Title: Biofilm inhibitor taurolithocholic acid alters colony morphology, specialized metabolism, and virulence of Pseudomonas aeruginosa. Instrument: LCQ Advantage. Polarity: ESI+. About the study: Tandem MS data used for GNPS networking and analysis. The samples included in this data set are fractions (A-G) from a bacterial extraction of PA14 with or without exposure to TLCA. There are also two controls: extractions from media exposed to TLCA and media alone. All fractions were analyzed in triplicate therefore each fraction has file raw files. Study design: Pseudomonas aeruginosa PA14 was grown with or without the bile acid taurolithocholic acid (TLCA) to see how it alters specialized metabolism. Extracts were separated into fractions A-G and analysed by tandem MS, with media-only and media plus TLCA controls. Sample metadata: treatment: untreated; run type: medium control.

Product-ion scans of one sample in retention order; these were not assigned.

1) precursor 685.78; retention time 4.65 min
685.82 29
684.21 18
677.33 5
668.45 4
462.48 5
460.33 4
455.86 4
446.66 7
445.66 10
430.73 73
429.75 100
428.73 81
371.97 6
360.42 14
359.49 14
358.62 20
357.71 3
356.74 5
355.64 10
354.73 15
340.89 3
252.79 4
224.68 5

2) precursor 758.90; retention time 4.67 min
758.65 9
740.53 10
739.89 6
534.70 4
503.70 40
502.70 97
460.76 5
429.88 12
428.72 65
358.59 13
357.98 5
355.92 4
354.71 8
330.35 7
313.88 4
312.12 8
299.53 21
298.45 100
294.68 5
284.70 4
282.84 3
282.22 4
280.97 10
268.77 5
266.92 7

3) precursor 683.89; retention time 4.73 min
683.77 19
460.35 5
428.75 100
372.49 4
358.39 20
354.75 11
284.48 4

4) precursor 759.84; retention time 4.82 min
760.07 23
758.14 6
741.56 12
740.93 5
535.00 5
504.75 39
503.68 55
502.66 43
461.87 6
430.70 11
429.75 35
428.69 30
416.65 8
414.79 3
368.56 4
360.31 10
359.53 4
358.48 13
357.84 4
355.92 13
354.80 4
313.54 12
312.61 7
300.47 17
299.42 33
298.51 100
297.71 5
297.04 3
282.79 6
282.13 5
280.87 7
268.94 3
267.75 5
266.75 12
220.80 5

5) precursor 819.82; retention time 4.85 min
820.18 100
786.93 21
760.50 56
687.88 36
572.83 58
446.15 38
419.08 80
380.64 17
343.99 45
271.87 48

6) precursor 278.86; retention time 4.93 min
278.81 31
261.90 5
260.64 6
247.11 10
243.85 3
243.10 10
204.48 100
194.81 11
180.06 7
166.55 96
164.36 9
162.86 9
152.71 9
148.74 48
146.99 10
124.83 4

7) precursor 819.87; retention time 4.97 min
819.94 100
776.02 4
765.77 70
742.79 28
734.03 30
688.90 44
549.67 15
510.70 18
475.29 26

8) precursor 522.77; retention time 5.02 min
523.09 18
510.34 6
491.89 6
420.24 4
410.61 17
409.71 71
409.01 4
398.22 5
396.69 10
395.45 48
391.94 4
390.80 100
386.41 4
370.63 6
367.94 4
366.47 14
365.49 3
358.49 6
351.70 6
324.60 6
301.56 8
277.86 6
263.00 8
224.94 3
222.70 5
149.09 5

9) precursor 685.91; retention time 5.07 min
685.74 22
683.97 3
667.55 8
489.89 3
462.20 7
461.35 4
460.37 4
446.25 6
445.54 5
430.73 87
429.78 78
428.83 100
392.15 3
388.20 3
360.52 18
359.84 18
358.62 29
357.92 12
356.80 23
355.76 11
354.67 20
342.87 4
341.53 4
299.69 5
238.12 3

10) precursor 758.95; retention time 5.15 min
758.79 5
757.14 4
741.50 3
740.45 12
503.66 54
502.67 100
460.44 6
429.82 20
428.75 56
414.92 4
386.64 3
359.70 11
358.48 27
355.81 5
325.16 3
313.50 10
312.53 15
299.51 25
298.54 76
296.60 9
284.26 4
282.86 9
280.79 19
266.61 5
239.26 4

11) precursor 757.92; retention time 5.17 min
758.06 6
748.61 5
740.67 9
739.82 5
729.73 3
502.72 68
460.31 7
428.62 40
414.88 3
358.46 13
354.74 10
344.71 3
340.53 3
298.40 100
297.05 10
284.69 6
282.41 6
280.82 12
266.74 13
264.76 4

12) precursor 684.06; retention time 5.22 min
683.75 44
460.49 9
428.71 100
372.35 3
358.36 17
354.71 11
298.52 3

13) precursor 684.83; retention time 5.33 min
684.78 7
666.43 7
460.34 5
444.65 4
429.77 37
428.72 100
372.47 4
359.50 5
358.44 18
355.78 4
354.75 11

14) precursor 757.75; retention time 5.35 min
758.11 6
740.00 7
711.33 6
636.53 5
533.08 10
502.69 100
502.08 6
446.30 8
444.62 4
428.81 38
414.72 9
372.39 12
358.50 13
356.81 5
354.81 12
344.53 5
342.45 5
325.16 7
320.70 6
312.14 5
298.54 97
297.94 42
296.80 11
284.21 3
280.77 9
268.67 9
266.55 17
264.80 4

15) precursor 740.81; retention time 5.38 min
741.20 100
728.06 13
694.34 4
609.82 30
541.03 3
511.93 9

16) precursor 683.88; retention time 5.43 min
683.82 14
666.50 4
460.29 4
444.75 3
428.74 100
358.51 23
357.81 7
354.77 13
298.62 4

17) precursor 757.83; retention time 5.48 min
757.74 3
756.25 3
598.53 4
535.38 4
502.66 98
446.53 4
428.61 48
414.73 10
372.36 4
358.46 50
344.43 17
340.93 4
312.35 13
298.47 100
297.61 4
296.99 6
284.58 5
282.47 9
280.93 15
266.77 6

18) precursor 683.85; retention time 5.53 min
683.78 14
460.57 4
444.75 4
428.73 100
372.55 3
358.41 30
354.76 13
298.26 3

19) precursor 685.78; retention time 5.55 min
667.60 15
446.14 8
430.79 19
429.75 100
428.79 78
390.21 5
360.47 7
359.58 9
358.55 22
355.95 8
355.09 16
340.80 3
286.65 7
269.88 3
267.84 4

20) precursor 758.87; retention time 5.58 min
757.09 4
740.47 11
534.27 4
518.78 3
503.69 38
502.71 100
460.25 3
429.64 14
428.79 58
415.66 3
414.74 6
372.73 4
359.43 6
358.40 15
354.80 12
344.32 4
340.97 3
312.44 9
299.42 13
298.42 94
297.65 6
282.59 12
280.83 17

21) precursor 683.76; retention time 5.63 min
683.86 6
460.32 5
444.83 4
428.73 100
372.42 4
358.40 29
354.75 13
284.62 7

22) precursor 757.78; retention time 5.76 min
553.78 4
520.50 4
502.73 97
460.20 5
428.74 39
414.48 8
358.45 44
354.80 7
342.41 5
316.24 4
312.50 12
298.46 100
297.62 9
294.56 3
284.50 7
281.98 7
280.68 25
266.70 9
265.09 5
238.26 4

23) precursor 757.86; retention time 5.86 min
502.65 61
428.78 46
414.72 8
358.39 24
357.69 13
355.57 5
354.71 14
324.72 3
312.48 10
311.65 10
298.40 100
296.87 9
284.57 4
282.61 7
280.81 15
266.69 6

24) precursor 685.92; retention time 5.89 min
685.87 37
667.82 3
667.17 4
651.43 3
462.35 4
461.65 3
445.57 4
430.80 91
429.83 98
428.77 100
414.88 3
386.70 6
374.36 3
372.41 3
370.66 4
360.54 27
359.51 23
358.41 21
356.93 16
355.81 4
354.81 9
298.60 4
286.03 3
268.79 4
239.69 6
238.59 4

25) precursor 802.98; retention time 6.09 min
744.75 51
710.76 19
697.35 27
695.10 50
687.77 29
630.13 19
607.28 19
575.68 23
574.68 25
483.13 9
413.07 100
273.55 27

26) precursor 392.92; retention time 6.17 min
280.74 11
279.70 100
278.66 36
261.36 63
260.42 21
259.74 7
168.59 5
167.72 17
166.67 34
149.89 42
148.88 61
112.86 3
112.15 6

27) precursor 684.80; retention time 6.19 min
684.95 7
461.23 6
429.79 40
428.77 100
359.31 9
358.48 23
357.53 4
355.74 5
354.79 7
298.54 5

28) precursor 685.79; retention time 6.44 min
685.98 8
667.66 3
666.99 6
557.50 4
461.56 6
460.75 3
448.30 4
445.74 16
444.42 4
430.69 44
429.74 100
428.74 73
415.73 4
387.08 4
372.45 3
360.43 12
359.31 11
358.21 12
355.77 9
355.10 5
280.77 3
270.73 4
266.75 5

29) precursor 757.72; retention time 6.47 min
757.36 9
669.37 3
533.85 5
518.70 7
502.60 51
428.69 32
414.72 5
386.17 3
372.34 5
358.38 44
342.48 3
341.26 3
312.29 14
298.39 100
296.87 4
280.78 8
268.89 4
266.52 4

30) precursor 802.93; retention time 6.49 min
784.33 12
770.96 83
756.71 55
728.48 18
429.19 43
412.77 100

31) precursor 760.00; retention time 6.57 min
759.76 9
742.69 4
741.62 12
631.02 4
535.42 6
519.51 8
504.72 51
503.70 70
502.71 19
461.38 6
448.11 3
430.75 23
429.77 28
428.80 23
415.99 7
360.45 6
359.44 8
358.55 15
356.93 4
355.93 6
314.86 3
312.80 6
300.50 22
299.53 44
298.49 100
297.23 3
284.19 3
282.50 8
281.86 3
280.83 10
266.70 14

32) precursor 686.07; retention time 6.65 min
685.86 49
668.73 3
667.81 3
651.26 3
430.75 100
429.79 45
428.81 67
428.15 5
372.61 5
360.38 22
359.43 11
358.34 24
356.24 10
354.68 11
300.33 9
238.98 3

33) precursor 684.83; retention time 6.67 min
684.90 7
666.51 3
429.69 35
428.70 100
359.39 13
358.37 11
357.68 5
355.79 7
354.75 5
298.31 4

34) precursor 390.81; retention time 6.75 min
278.66 96
277.96 8
260.38 27
259.66 5
166.63 56
162.85 4
148.87 100
112.51 5

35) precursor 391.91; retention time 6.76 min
279.61 4
278.63 100
277.63 3
260.42 67
259.47 10
166.67 32
149.85 4
148.86 79
112.42 6

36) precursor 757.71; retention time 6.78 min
502.74 72
502.09 5
456.20 3
444.75 5
428.76 47
414.75 9
358.67 12
358.04 17
354.80 5
344.10 5
312.51 9
311.37 4
298.37 100
295.83 4
294.79 6
282.55 17
280.85 11
266.75 15
222.77 4

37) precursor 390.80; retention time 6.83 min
278.66 78
260.39 22
259.44 5
166.62 53
148.85 100

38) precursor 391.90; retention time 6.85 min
278.67 100
278.02 4
260.40 55
259.71 8
258.87 6
166.63 27
148.87 68
112.60 5

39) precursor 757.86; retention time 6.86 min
757.58 8
502.75 71
460.46 4
455.97 3
428.75 32
428.14 3
414.76 15
358.39 28
356.39 4
353.27 4
344.36 5
312.49 10
298.40 100
296.84 5
284.36 4
282.39 24
280.76 24
266.75 13

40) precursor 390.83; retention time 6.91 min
278.64 94
260.32 21
259.33 5
166.61 63
148.88 100
112.61 4
